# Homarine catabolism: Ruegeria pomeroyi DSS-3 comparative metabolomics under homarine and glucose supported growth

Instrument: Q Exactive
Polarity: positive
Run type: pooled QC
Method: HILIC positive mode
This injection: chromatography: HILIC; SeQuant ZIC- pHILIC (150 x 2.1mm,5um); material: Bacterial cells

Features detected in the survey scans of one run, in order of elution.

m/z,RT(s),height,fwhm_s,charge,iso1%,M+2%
148.0968,530,3.2e4,32,-,-,-
171.0489,530,2.3e4,10,-,-,-
106.0526,530,2.1e4,2,-,-,-
128.1434,531,2.1e4,3,-,-,-
106.0527,531,2.1e4,1,-,-,-
88.0762,531,6.9e4,62,-,-,-
102.1281,532,5.2e4,41,-,-,-
111.0919,533,1.1e5,1,-,-,-
97.0764,533,1.0e5,1,-,-,-
126.1026,533,6.4e4,1,-,-,-
129.1023,533,5.3e4,10,-,-,-
85.1327,533,5.2e4,1,-,-,-
103.0869,533,5.2e4,1,-,-,-
117.1024,533,4.3e4,1,-,-,-
97.0843,533,3.9e4,2,-,-,-
109.0763,533,3.2e4,3,-,-,-
140.0817,533,2.6e4,1,-,-,-
117.0661,533,2.4e4,1,-,-,-
99.0921,533,2.3e4,1,-,-,-
320.1703,533,2.2e4,2,-,-,-
126.0662,533,2.0e4,5,-,-,-
122.0713,533,1.9e4,2,-,-,-
213.0940,533,2.1e4,2,-,-,-
124.1001,534,1.3e5,1,-,-,-
87.0922,534,1.0e5,1,-,-,-
391.9603,534,2.0e4,8,-,-,-
96.0812,534,1.9e4,14,-,-,-
102.1281,536,5.2e4,3,-,-,-
166.0722,539,1.8e4,12,-,-,-
106.0528,539,2.0e4,8,-,-,-
97.0764,541,8.9e4,1,-,-,-
111.0919,541,8.5e4,1,-,-,-
126.1026,541,7.3e4,1,-,-,-
103.0869,541,4.9e4,1,-,-,-
100.0509,541,3.2e4,2,-,-,-
93.0218,541,2.9e4,19,-,-,-
109.0763,541,2.8e4,1,-,-,-
140.0817,541,2.5e4,1,-,-,-
117.0661,541,2.2e4,2,-,-,-
99.0921,541,2.0e4,2,-,-,-
73.0766,541,1.8e4,3,-,-,-
93.0218,542,2.7e4,1,-,-,-
106.0527,542,2.3e4,2,-,-,-
60.0581,542,6.6e4,6,-,-,-
84.0642,543,6.8e4,7,-,-,-
123.0846,544,3.9e4,12,-,-,-
60.0581,544,5.9e4,2,1,11,-
106.0526,544,1.9e4,1,-,-,-
60.0581,547,6.7e4,8,-,-,-
313.9829,547,3.2e4,29,-,-,-
106.0528,548,2.3e4,3,-,-,-
213.0939,551,1.8e4,6,-,-,-
106.0528,551,2.1e4,6,-,-,-
144.0847,551,3.8e4,14,-,-,-
224.1278,551,2.7e4,10,-,-,-
142.0800,551,1.8e4,3,-,-,-
277.1392,552,2.0e4,13,-,-,-
88.1126,553,6.9e4,9,-,-,-
611.0539,553,1.9e4,9,-,-,-
128.1434,553,3.7e4,29,-,-,-
105.0450,554,3.5e4,80,-,-,-
218.1020,554,2.0e4,18,-,-,-
142.0801,554,2.0e4,2,-,-,-
473.5537,554,1.8e4,2,-,-,-
93.0218,554,3.4e4,13,-,-,-
550.5614,556,2.0e4,1,-,-,-
555.5347,557,1.8e4,4,-,-,-
344.0410,557,5.7e4,43,-,-,-
232.1192,557,2.8e4,14,-,-,-
107.0705,559,2.2e4,33,-,-,-
445.0545,559,8.1e4,27,-,-,-
417.5545,559,5.4e4,24,-,-,-
603.0655,560,4.8e4,29,-,-,-
106.0528,560,2.5e4,20,-,-,-
416.5560,560,2.3e4,7,-,-,-
786.1626,560,2.1e4,12,-,-,-
311.5481,560,6.0e4,4,-,-,-
555.5548,560,3.0e4,3,-,-,-
823.0646,560,1.9e4,8,-,-,-
339.0480,560,9.8e4,35,-,-,-
337.0509,560,5.8e4,25,-,-,-
874.5698,560,2.0e4,10,1,83,-
708.0729,560,3.6e4,21,-,-,-
71.0377,560,2.8e4,13,-,-,-
141.0004,561,5.9e4,127,-,-,-
610.0551,561,2.5e4,4,-,-,-
123.0441,561,2.0e4,14,-,-,-
716.5610,561,1.9e4,9,-,-,-
557.0524,561,5.5e4,26,-,-,-
133.0607,562,3.4e4,21,-,-,-
314.5438,562,1.7e4,6,-,-,-
120.0958,562,2.1e4,4,-,-,-
869.0790,562,2.1e4,10,-,-,-
71.0377,562,3.4e4,10,-,-,-
473.5533,562,2.3e4,10,-,-,-
144.1018,562,2.2e4,21,-,-,-
711.5676,562,2.7e4,3,-,-,-
821.0687,562,2.3e4,17,-,-,-
554.5561,563,3.4e4,21,-,-,-
87.0922,563,1.7e4,6,-,-,-
447.0515,563,7.2e4,22,-,-,-
366.5485,563,4.5e4,2,-,-,-
718.0209,563,6.8e4,58,-,-,-
420.5501,563,4.5e4,27,-,-,-
550.5615,563,1.8e4,3,-,-,-
394.0481,563,2.0e4,11,-,-,-
160.1217,563,1.8e4,12,-,-,-
605.0625,564,1.2e5,29,-,-,-
662.0598,564,6.3e4,22,-,-,-
421.5483,564,3.8e4,3,-,-,-
878.0666,564,3.3e4,5,-,-,-
392.0510,564,3.3e4,3,-,-,-
88.1126,564,1.3e5,14,-,-,-
60.0581,564,9.3e4,16,-,-,-
76.1034,564,5.8e4,9,-,-,-
343.0053,564,2.7e4,38,-,-,-
817.0752,564,2.0e4,7,-,-,-
183.9958,564,1.8e4,28,-,-,-
136.0757,564,4.9e4,17,-,-,-
365.5499,564,4.5e4,16,-,-,-
167.1541,564,2.6e4,13,-,-,-
660.0633,565,8.8e4,29,-,-,-
604.0640,565,5.5e4,17,-,-,-
341.0447,565,5.1e4,35,-,-,-
159.1147,565,2.3e4,9,-,-,-
712.5669,565,3.5e4,19,-,-,-
182.0811,565,1.1e5,19,-,-,-
609.0562,565,6.2e4,32,-,-,-
457.1114,565,2.3e4,13,-,-,-
115.0504,565,2.3e4,31,-,-,-
397.0442,565,3.4e4,31,-,-,-
165.0545,565,2.7e4,15,-,-,-
345.0023,565,2.2e4,11,-,-,-
283.0497,566,1.0e5,41,-,-,-
723.0513,566,6.0e4,38,-,-,-
720.0552,566,4.9e4,33,-,-,-
870.0785,566,3.5e4,20,-,-,-
474.5511,566,2.2e4,2,-,-,-
419.5516,566,7.2e4,26,-,-,-
656.0689,566,4.6e4,11,-,-,-
249.1960,566,3.2e4,22,-,-,-
472.5552,566,2.4e4,4,-,-,-
498.0568,566,2.3e4,6,-,-,-
157.0971,566,2.3e4,7,-,-,-
201.0918,566,2.0e4,7,-,-,-
75.0971,566,1.9e4,9,-,-,-
73.0347,566,1.8e4,8,-,-,-
658.0661,566,7.4e4,36,-,-,-
112.0620,566,2.7e4,4,-,-,-
314.5438,566,2.3e4,7,-,-,-
120.0957,566,2.0e4,2,-,-,-
198.1277,566,1.8e4,5,-,-,-
291.1184,567,7.9e4,11,-,-,-
284.0986,567,8.9e4,12,-,-,-
289.0407,567,3.8e4,28,-,-,-
100.0761,567,1.1e5,101,-,-,-
395.0471,567,9.1e4,39,-,-,-
876.0703,567,6.8e4,23,-,-,-
664.0568,567,3.5e4,11,-,-,-
442.0593,567,1.2e5,39,1,28,-
102.0553,567,2.0e4,20,-,-,-
313.5455,568,4.3e4,6,-,-,-
310.5497,568,4.2e4,3,-,-,-
96.0812,568,2.1e4,8,-,-,-
67.0423,568,1.9e4,22,-,-,-
169.0720,568,5.7e4,17,-,-,-
872.5739,568,2.2e4,3,-,-,-
199.1802,568,1.9e4,6,-,-,-
95.0495,568,1.8e4,8,-,-,-
279.1006,568,1.1e5,11,-,-,-
608.0583,568,6.6e4,12,-,-,-
549.0641,568,5.3e4,17,-,-,-
552.5587,568,4.3e4,6,-,-,-
713.5649,568,3.9e4,11,-,-,-
873.5720,568,2.2e4,12,-,-,-
548.0655,568,2.0e4,8,-,-,-
88.1126,569,1.2e5,10,-,-,-
138.0912,569,6.1e4,94,-,-,-
714.0288,569,3.1e4,36,-,-,-
611.0537,569,2.8e4,10,-,-,-
500.0545,569,2.0e4,13,-,-,-
450.0475,569,1.0e5,36,-,-,-
873.0745,569,9.2e4,25,-,-,-
88.0641,569,4.8e4,25,-,-,-
234.0407,569,1.9e4,20,-,-,-
716.5604,569,1.9e4,3,-,-,-
152.0565,569,8.2e4,12,-,-,-
551.5602,569,3.5e4,17,-,-,-
105.0905,569,2.7e4,4,-,-,-
156.0324,569,2.2e4,21,-,-,-
607.0594,570,1.1e5,31,-,-,-
141.0666,570,2.5e4,5,-,-,-
213.0939,570,2.0e4,2,-,-,-
718.0580,570,1.2e5,38,-,-,-
553.5580,570,4.3e4,4,-,-,-
722.0497,570,1.9e4,16,-,-,-
287.0437,570,1.0e5,43,-,-,-
239.0692,570,9.7e4,16,-,-,-
715.5632,570,3.4e4,3,-,-,-
714.5643,570,3.3e4,4,-,-,-
